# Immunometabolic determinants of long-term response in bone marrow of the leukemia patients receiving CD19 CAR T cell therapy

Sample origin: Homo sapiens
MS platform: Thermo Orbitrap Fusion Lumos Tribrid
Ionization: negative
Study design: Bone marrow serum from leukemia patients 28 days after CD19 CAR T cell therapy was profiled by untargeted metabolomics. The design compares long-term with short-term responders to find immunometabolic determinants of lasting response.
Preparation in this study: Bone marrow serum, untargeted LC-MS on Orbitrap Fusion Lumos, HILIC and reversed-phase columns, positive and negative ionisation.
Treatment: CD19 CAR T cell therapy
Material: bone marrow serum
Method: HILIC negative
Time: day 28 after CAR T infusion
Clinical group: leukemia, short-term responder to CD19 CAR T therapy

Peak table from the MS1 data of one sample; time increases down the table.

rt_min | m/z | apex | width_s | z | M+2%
9.43 | 154.062 | 3.8e5 | 14 | - | -
9.43 | 318.020 | 1.6e5 | 3 | - | -
9.43 | 394.006 | 1.6e5 | 3 | - | -
9.43 | 358.963 | 1.2e5 | 4 | - | -
9.43 | 151.985 | 1.1e5 | 2 | - | -
9.43 | 74.007 | 9.1e4 | 3 | - | -
9.43 | 378.029 | 7.5e4 | 3 | - | -
9.43 | 302.997 | 7.3e4 | 3 | - | -
9.44 | 103.040 | 3.7e5 | 38 | - | -
9.44 | 374.941 | 1.3e5 | 5 | - | -
9.44 | 478.997 | 7.4e4 | 6 | - | -
9.45 | 116.929 | 3.9e5 | 19 | - | -
9.45 | 94.981 | 1.7e5 | 31 | - | -
9.45 | 315.042 | 8.6e4 | 17 | - | -
9.45 | 418.988 | 7.6e4 | 6 | - | -
9.48 | 368.059 | 2.7e5 | 3 | 1 | -
9.48 | 240.871 | 1.4e5 | 18 | - | -
9.49 | 234.872 | 8.9e4 | 17 | - | -
9.49 | 260.963 | 7.1e4 | 21 | - | -
9.50 | 238.870 | 9.7e4 | 19 | - | -
9.51 | 238.981 | 1.0e5 | 24 | - | -
9.51 | 425.081 | 8.3e4 | 3 | - | -
9.51 | 178.960 | 8.2e4 | 23 | - | -
9.52 | 154.947 | 7.2e4 | 15 | - | -
9.57 | 172.958 | 3.2e5 | 15 | - | -
9.57 | 119.017 | 2.6e5 | 32 | - | -
9.57 | 283.029 | 2.0e5 | 24 | - | -
9.58 | 254.959 | 3.5e5 | 44 | - | -
9.58 | 236.948 | 2.0e5 | 45 | - | -
9.58 | 276.941 | 1.8e5 | 32 | - | -
9.58 | 418.953 | 7.2e4 | 16 | 1 | -
9.60 | 336.950 | 2.0e5 | 22 | 1 | -
9.61 | 196.994 | 1.0e5 | 16 | - | -
9.61 | 166.984 | 7.1e4 | 63 | - | -
9.62 | 323.146 | 1.1e5 | 3 | - | -
9.62 | 237.871 | 9.2e4 | 19 | - | -
9.67 | 124.040 | 1.1e5 | 83 | - | -
9.68 | 236.992 | 2.2e5 | 25 | - | -
9.70 | 379.004 | 1.6e5 | 19 | 1 | -
9.70 | 344.039 | 1.4e5 | 7 | - | -
9.70 | 441.018 | 1.1e5 | 22 | 1 | -
9.70 | 501.027 | 8.9e4 | 17 | 1 | 28
9.71 | 345.035 | 1.0e5 | 7 | 1 | -
9.71 | 201.034 | 8.9e4 | 25 | - | -
9.72 | 517.004 | 1.8e5 | 20 | - | -
9.73 | 343.037 | 3.8e5 | 8 | - | -
9.73 | 485.199 | 1.1e5 | 3 | 1 | -
9.84 | 381.009 | 8.4e4 | 16 | - | -
9.87 | 434.930 | 1.0e5 | 17 | - | -
9.88 | 112.989 | 1.1e5 | 18 | - | -
9.91 | 124.040 | 1.2e5 | 5 | - | -
9.92 | 352.927 | 3.5e5 | 61 | - | -
9.92 | 119.035 | 2.5e5 | 4 | - | -
9.92 | 116.072 | 1.6e5 | 2 | - | -
9.93 | 138.020 | 7.9e4 | 181 | - | -
9.93 | 293.013 | 1.1e5 | 108 | - | -
9.93 | 216.987 | 7.3e4 | 3 | - | -
9.95 | 87.009 | 2.0e5 | 22 | - | -
10.01 | 179.038 | 1.3e5 | 60 | - | -
10.01 | 510.916 | 1.1e5 | 41 | 1 | -
10.01 | 130.087 | 1.0e5 | 6 | - | -
10.01 | 158.939 | 9.8e4 | 29 | - | -
10.03 | 216.995 | 1.3e5 | 15 | - | -
10.07 | 119.017 | 2.8e5 | 22 | 1 | 6
10.09 | 217.026 | 8.8e4 | 8 | - | -
10.09 | 411.950 | 7.0e4 | 19 | - | -
10.10 | 412.945 | 7.3e4 | 20 | - | -
10.13 | 116.072 | 1.7e5 | 260 | - | -
10.15 | 215.960 | 7.2e4 | 121 | - | -
10.16 | 614.986 | 1.4e5 | 34 | - | -
10.16 | 224.993 | 9.9e4 | 25 | - | -
10.17 | 174.992 | 4.9e5 | 31 | 1 | -
10.17 | 390.965 | 3.7e5 | 35 | - | -
10.17 | 208.931 | 1.6e5 | 17 | - | -
10.17 | 247.014 | 1.3e5 | 54 | - | -
10.17 | 690.972 | 1.2e5 | 17 | 1 | -
10.17 | 219.999 | 7.1e4 | 26 | - | -
10.18 | 532.982 | 1.1e6 | 21 | 1 | 5
10.18 | 220.996 | 1.0e6 | 30 | 1 | -
10.18 | 143.071 | 8.9e4 | 17 | - | -
10.19 | 202.987 | 3.4e5 | 27 | 1 | -
10.19 | 119.035 | 2.9e5 | 54 | - | -
10.19 | 124.040 | 1.2e5 | 20 | - | -
10.19 | 130.087 | 1.0e5 | 248 | - | -
10.19 | 178.299 | 7.1e4 | 3 | - | -
10.20 | 201.957 | 1.3e5 | 29 | - | -
10.20 | 490.944 | 1.0e5 | 17 | 2 | -
10.21 | 217.009 | 6.8e5 | 24 | 1 | -
10.21 | 217.015 | 4.7e5 | 21 | 1 | -
10.21 | 378.985 | 3.4e5 | 24 | 1 | -
10.21 | 230.980 | 1.3e5 | 111 | - | -
10.21 | 360.977 | 1.0e5 | 18 | - | -
10.22 | 216.996 | 2.1e5 | 11 | - | -
10.25 | 73.030 | 6.2e5 | 2 | - | -
10.31 | 119.017 | 2.2e5 | 9 | - | -
10.33 | 456.996 | 4.0e5 | 49 | - | -
10.36 | 121.029 | 2.3e5 | 7 | - | -
10.40 | 299.006 | 6.9e5 | 142 | 1 | -
10.41 | 87.009 | 1.8e5 | 33 | - | -
10.42 | 103.040 | 2.8e5 | 3 | - | -
10.42 | 216.990 | 9.0e4 | 6 | - | -
10.47 | 434.930 | 1.0e5 | 51 | - | -
10.58 | 276.941 | 2.3e5 | 89 | - | -
10.70 | 78.959 | 2.5e5 | 39 | - | -
10.74 | 121.029 | 2.5e5 | 26 | - | -
10.76 | 358.944 | 8.9e4 | 128 | - | -
10.82 | 129.056 | 2.2e5 | 43 | - | -
10.83 | 381.009 | 1.8e5 | 103 | - | -
10.85 | 103.040 | 3.0e5 | 2 | - | -
10.85 | 124.040 | 1.2e5 | 43 | - | -
10.85 | 151.071 | 9.6e4 | 334 | - | -
10.91 | 119.035 | 2.1e5 | 5 | - | -
10.92 | 121.029 | 2.5e5 | 5 | - | -
10.98 | 73.030 | 5.9e5 | 2 | - | -
10.98 | 217.013 | 1.3e5 | 12 | - | -
10.98 | 141.020 | 8.8e4 | 113 | - | -
10.98 | 141.022 | 8.5e4 | 113 | - | -
11.03 | 101.024 | 2.3e5 | 7 | - | -
11.05 | 73.029 | 6.7e5 | 6 | - | -
11.06 | 101.024 | 2.4e5 | 5 | - | -
11.06 | 115.040 | 1.9e5 | 43 | - | -
11.08 | 119.035 | 2.1e5 | 12 | - | -
11.11 | 73.029 | 6.4e5 | 6 | - | -
11.11 | 121.029 | 2.5e5 | 12 | - | -
11.18 | 101.024 | 2.5e5 | 7 | - | -
11.18 | 129.056 | 2.2e5 | 7 | - | -
11.27 | 73.030 | 6.0e5 | 3 | - | -
11.28 | 129.056 | 2.2e5 | 5 | - | -
11.29 | 121.029 | 2.5e5 | 11 | - | -
11.32 | 124.040 | 1.2e5 | 14 | - | -
11.33 | 73.029 | 6.6e5 | 16 | - | -
11.37 | 103.040 | 3.0e5 | 5 | - | -
11.37 | 121.029 | 2.6e5 | 9 | - | -
11.38 | 87.009 | 1.9e5 | 20 | - | -
11.43 | 124.040 | 1.2e5 | 19 | 1 | -
11.53 | 73.030 | 5.5e5 | 2 | - | -
11.54 | 122.025 | 9.1e4 | 190 | - | -
11.55 | 101.024 | 2.6e5 | 13 | - | -
11.58 | 89.026 | 2.2e5 | 13 | - | -
11.61 | 129.056 | 2.4e5 | 19 | - | -
11.61 | 119.035 | 2.2e5 | 32 | - | -
11.61 | 87.009 | 2.1e5 | 13 | - | -
11.61 | 115.040 | 1.9e5 | 13 | - | -
11.62 | 121.029 | 2.6e5 | 12 | - | -
11.63 | 236.971 | 1.0e5 | 104 | - | -
11.64 | 234.976 | 2.5e5 | 130 | - | -
11.65 | 314.979 | 1.4e5 | 96 | - | -
11.65 | 210.910 | 8.2e4 | 96 | - | -
11.69 | 75.009 | 2.5e5 | 5 | - | -
11.70 | 129.056 | 2.4e5 | 4 | - | -
11.71 | 268.942 | 2.7e5 | 127 | - | -
11.74 | 124.040 | 1.2e5 | 54 | - | -
11.75 | 73.029 | 6.9e5 | 5 | - | -
11.75 | 121.029 | 2.7e5 | 8 | - | -
11.75 | 90.028 | 1.7e5 | 4 | - | -
11.77 | 129.056 | 2.3e5 | 2 | - | -
11.77 | 115.040 | 1.9e5 | 2 | - | -
11.79 | 119.035 | 2.1e5 | 29 | - | -
11.80 | 248.960 | 9.8e4 | 47 | - | -
11.81 | 208.921 | 7.2e4 | 110 | - | -
11.85 | 194.989 | 1.7e5 | 156 | - | -
11.87 | 103.040 | 3.3e5 | 164 | - | -
11.90 | 142.020 | 1.6e5 | 186 | - | -
11.90 | 157.087 | 1.5e5 | 294 | - | -
11.92 | 217.027 | 7.5e4 | 98 | - | -
12.00 | 132.868 | 8.8e4 | 58 | - | -
12.03 | 129.056 | 2.5e5 | 22 | - | -
12.04 | 112.989 | 1.6e5 | 12 | - | -
12.07 | 89.026 | 2.1e5 | 14 | - | -
12.10 | 127.001 | 8.8e4 | 139 | - | -
12.12 | 191.020 | 4.4e5 | 180 | - | -
12.13 | 178.973 | 1.6e5 | 80 | - | -
12.13 | 295.005 | 6.9e4 | 86 | - | -
12.14 | 78.959 | 2.5e5 | 106 | - | -
12.15 | 195.045 | 8.6e5 | 170 | 1 | -
12.15 | 171.028 | 1.1e5 | 96 | - | -
12.15 | 117.019 | 1.0e5 | 237 | - | -
12.16 | 121.029 | 2.7e5 | 4 | - | -
12.16 | 223.020 | 1.2e5 | 92 | - | -
12.17 | 305.023 | 1.1e5 | 64 | - | -
12.23 | 73.029 | 7.9e5 | 7 | - | -
12.30 | 299.030 | 1.1e5 | 87 | - | -
12.32 | 116.928 | 9.8e5 | 15 | - | -
12.38 | 286.951 | 9.3e4 | 64 | - | -
12.40 | 116.929 | 9.1e5 | 2 | - | -
12.40 | 73.029 | 7.7e5 | 8 | - | -
12.43 | 116.928 | 1.1e6 | 3 | - | -
12.53 | 73.029 | 7.9e5 | 11 | - | -
12.82 | 73.030 | 8.0e5 | 2 | - | -
12.89 | 194.906 | 5.8e5 | 100 | - | -
12.89 | 272.883 | 1.4e5 | 64 | - | -
12.89 | 236.953 | 1.0e5 | 92 | - | -
12.99 | 185.118 | 8.8e4 | 342 | - | -
13.15 | 288.909 | 1.3e5 | 95 | - | -
13.28 | 234.921 | 2.6e5 | 131 | - | -
13.28 | 292.946 | 2.1e5 | 109 | - | -
13.29 | 314.928 | 4.7e5 | 125 | 1 | -
13.32 | 73.030 | 8.3e5 | 2 | - | -
13.32 | 250.982 | 9.7e4 | 119 | - | -
13.34 | 210.932 | 2.7e5 | 129 | - | -
